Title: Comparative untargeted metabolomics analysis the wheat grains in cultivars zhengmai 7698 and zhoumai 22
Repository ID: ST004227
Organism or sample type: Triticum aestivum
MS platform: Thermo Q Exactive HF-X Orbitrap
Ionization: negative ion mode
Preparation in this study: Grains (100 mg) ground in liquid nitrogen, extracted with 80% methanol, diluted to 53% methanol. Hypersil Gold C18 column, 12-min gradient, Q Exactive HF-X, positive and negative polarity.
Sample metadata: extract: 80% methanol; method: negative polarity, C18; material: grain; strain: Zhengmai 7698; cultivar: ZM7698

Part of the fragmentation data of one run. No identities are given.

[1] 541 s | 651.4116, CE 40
301.0043,100
300.9625,34
174.9577,28
79.0385,18
114.9468,17
177.0303,17
162.9327,16
249.9334,16

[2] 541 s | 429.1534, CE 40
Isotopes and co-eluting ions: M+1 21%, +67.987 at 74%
293.1794,100
96.9590,34
215.8273,21
157.0115,18
361.1667,17
215.8540,17
89.0240,12
300.9826,10
409.0004,5
132.1649,4

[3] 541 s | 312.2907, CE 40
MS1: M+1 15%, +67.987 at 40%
312.2920,100
175.9591,22
215.0753,22
215.0488,19
174.9555,18
146.9618,10
147.9650,9
300.9765,7

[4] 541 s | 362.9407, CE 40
294.1830,100
158.9777,98
96.9590,52
295.1818,49
295.2319,45
226.9654,44
130.9826,43
114.9887,16
227.2043,15
98.9557,15
300.9693,14
301.0129,13
293.1829,12
302.9879,9
71.0493,6
322.9970,4
294.9531,4
282.9998,4

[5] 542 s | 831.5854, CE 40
300.9774,100
714.1006,32
301.8675,30
188.9313,26
524.8665,26

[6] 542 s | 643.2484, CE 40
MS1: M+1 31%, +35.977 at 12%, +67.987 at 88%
300.9950,100
279.2331,86
507.2744,75
626.7656,19
523.6948,16
141.0874,14
269.8958,14
269.7383,14

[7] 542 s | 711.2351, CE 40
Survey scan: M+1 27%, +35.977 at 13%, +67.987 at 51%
300.9962,100
279.2368,49
507.2806,36
350.9020,17

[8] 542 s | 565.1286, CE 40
280.2363,100
505.3133,91
279.2332,77
293.1792,43
361.1659,18
504.3081,15
96.9588,15
300.9873,8
89.0242,7
78.9586,7
157.0125,5
280.2040,4

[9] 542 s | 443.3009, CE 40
279.2331,100
102.9556,60
238.9316,29
112.9859,14
301.0107,10
300.9717,8
170.9452,6
306.9214,5

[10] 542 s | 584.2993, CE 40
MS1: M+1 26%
213.7964,100
213.7697,95
312.2909,88
174.9556,74
300.9876,60
146.9613,26
175.9600,23
243.9498,21
242.9463,20
311.9365,19
264.9470,14
142.8982,11
111.9966,11
70.9591,10

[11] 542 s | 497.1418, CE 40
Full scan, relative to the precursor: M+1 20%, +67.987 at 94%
293.1795,100
96.9589,36
216.8188,32
361.1670,22
157.0125,13
89.0239,9
301.0021,8
443.3967,4

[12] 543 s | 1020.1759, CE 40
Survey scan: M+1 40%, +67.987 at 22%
300.9908,100
709.5573,31
303.0317,18
398.4711,15
234.2975,13
499.8930,12

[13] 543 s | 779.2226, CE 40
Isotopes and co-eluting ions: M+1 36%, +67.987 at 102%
214.8480,100
301.0013,29
279.2337,13
214.8229,12
395.3691,9
528.4258,9
389.4565,9
492.8244,9
507.2797,9
524.2086,9
117.0199,9
176.0825,8
74.0642,7

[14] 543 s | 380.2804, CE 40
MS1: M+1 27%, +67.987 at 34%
380.2812,100
74.0235,88
336.2546,72
175.9591,57
174.9547,50
300.9914,49
318.2453,34
146.9617,30
243.9486,14
147.9647,13
135.0615,8
225.9044,8
84.8898,8
257.1721,8
162.9866,7
192.9013,7
184.9848,7
57.0800,7
175.8512,7

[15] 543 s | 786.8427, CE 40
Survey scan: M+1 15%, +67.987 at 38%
301.0104,100
300.9657,71
712.9261,60
443.1570,20
110.0225,18
595.2662,18
652.4960,17
203.2179,17
441.8708,15
330.1691,15
283.2115,14
71.9201,13

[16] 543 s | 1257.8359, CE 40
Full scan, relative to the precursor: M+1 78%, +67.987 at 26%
300.9797,100
476.2777,74
279.2322,45
711.7867,41
301.0219,15
152.9941,13
158.8956,10
343.8163,8

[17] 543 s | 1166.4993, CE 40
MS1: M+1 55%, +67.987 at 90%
300.9956,100
712.6514,27
112.9856,23
248.9636,10
353.8960,9
467.0235,9
261.8376,9
158.8671,8
332.9354,8

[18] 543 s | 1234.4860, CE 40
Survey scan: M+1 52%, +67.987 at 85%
300.9752,100
112.9840,67
709.4966,47
248.9595,41
301.0179,36
1087.3964,19
255.2302,17

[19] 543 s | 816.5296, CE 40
301.0049,100
279.2349,44
709.5966,33
476.2890,22
399.1040,20
352.0091,20

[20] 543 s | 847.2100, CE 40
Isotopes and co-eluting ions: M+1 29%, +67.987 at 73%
300.9875,100
709.4335,29
517.0123,27
480.4825,26
301.0443,23
233.9240,23
395.0201,22
103.9729,22
108.0017,21

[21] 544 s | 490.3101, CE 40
279.2331,100
214.1582,17
78.9578,15
280.2364,9
210.0534,8
300.9824,5

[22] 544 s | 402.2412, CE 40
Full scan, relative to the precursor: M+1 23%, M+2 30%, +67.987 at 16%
78.9579,100
402.2427,71
96.9686,16
300.9784,7

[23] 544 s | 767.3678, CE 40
279.2330,100
280.2364,69
78.9578,14
300.9714,7
301.0154,5

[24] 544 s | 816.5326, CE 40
216.1746,100
216.1491,36
279.2365,32
301.0027,31
300.9696,25
140.9812,17
143.1125,15
145.8328,13

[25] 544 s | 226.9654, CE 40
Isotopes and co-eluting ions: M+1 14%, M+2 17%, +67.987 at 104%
158.9777,100
130.9826,77
114.9876,15
102.9874,13
206.9891,10
142.9931,8
178.9933,8
86.9932,6
162.9992,6
152.9961,5
70.9979,5
210.9749,5
217.8801,4

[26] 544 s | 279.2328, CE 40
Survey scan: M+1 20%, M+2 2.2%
279.2330,100
279.2002,3
279.1830,2
279.1632,1

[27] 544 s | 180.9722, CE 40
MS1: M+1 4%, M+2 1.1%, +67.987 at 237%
112.9845,100

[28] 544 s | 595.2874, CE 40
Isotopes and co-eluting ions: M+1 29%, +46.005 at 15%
595.2898,100
152.9951,68
300.9767,61
279.2347,44
78.9584,39
241.0136,21
112.9854,20
301.0182,18
315.0482,12
123.1329,9

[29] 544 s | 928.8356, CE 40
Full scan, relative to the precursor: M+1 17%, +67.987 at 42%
300.9968,100
710.2377,30
66.5592,17
69.1459,16
79.8369,14
95.4336,14
636.8169,13

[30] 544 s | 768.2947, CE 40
279.2328,100
281.2483,58
280.2364,45
300.9901,15
78.9578,14
710.3052,5
168.0436,4
504.3162,4

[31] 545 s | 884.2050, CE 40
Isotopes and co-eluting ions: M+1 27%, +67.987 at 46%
300.9769,100
301.0416,34
710.3624,25
210.8453,24
85.1001,23
74.9360,22

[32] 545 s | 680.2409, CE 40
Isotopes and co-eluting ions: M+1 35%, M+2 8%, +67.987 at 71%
214.2581,100
476.2808,31
301.0010,23
78.9584,15
152.9965,8
267.9938,7
525.6600,7
117.0517,7
54.9321,5

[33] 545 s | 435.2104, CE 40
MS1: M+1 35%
435.2104,100
214.1112,16
167.0870,11
419.1787,7
300.9846,5
205.1619,4
152.9966,2
78.9583,2
374.9905,1
120.9748,1
214.0889,1
155.0205,1
291.0210,1
155.0009,1
214.1461,1
214.2213,1
214.1586,1
131.1114,1
122.0757,1

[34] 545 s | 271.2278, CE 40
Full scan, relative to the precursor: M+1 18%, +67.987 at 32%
271.2281,100
59.0127,58
250.9959,6
204.9899,4
202.9942,3
225.2252,3
230.9867,3
231.0090,3

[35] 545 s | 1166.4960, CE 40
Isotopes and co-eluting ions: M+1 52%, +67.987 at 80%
216.0806,100
112.9855,29
301.0068,23
300.9659,19
772.7814,13
394.7723,12
540.4451,10

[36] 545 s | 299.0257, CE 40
282.9954,100
266.9634,34
150.9892,27
278.9887,23
259.0041,14
238.9945,13
94.9243,13
279.0154,9
250.9963,9
79.9567,9
217.0378,8
112.9889,7
202.9948,7
254.9867,7
190.0130,6
274.8533,6
94.9023,6
200.8063,6

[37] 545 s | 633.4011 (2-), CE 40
215.3597,100
112.9837,31
300.9789,30
293.1784,22
215.3859,17
361.1648,12
1105.3309,11
142.1783,10
362.5933,10
112.6642,9

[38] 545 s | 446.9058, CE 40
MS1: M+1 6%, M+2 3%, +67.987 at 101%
174.9554,100
242.9433,44
146.9602,43
310.9359,6
301.0012,6
118.9662,4

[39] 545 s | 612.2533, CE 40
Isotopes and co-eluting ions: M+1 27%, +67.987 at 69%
300.9990,100
476.2820,95
78.9586,49
279.2352,34
544.2676,18
147.1553,16
73.0140,15

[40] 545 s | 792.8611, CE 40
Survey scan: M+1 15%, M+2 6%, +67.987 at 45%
300.9860,100
710.7584,17
98.0403,13
128.0355,13
101.9687,13
301.0612,12
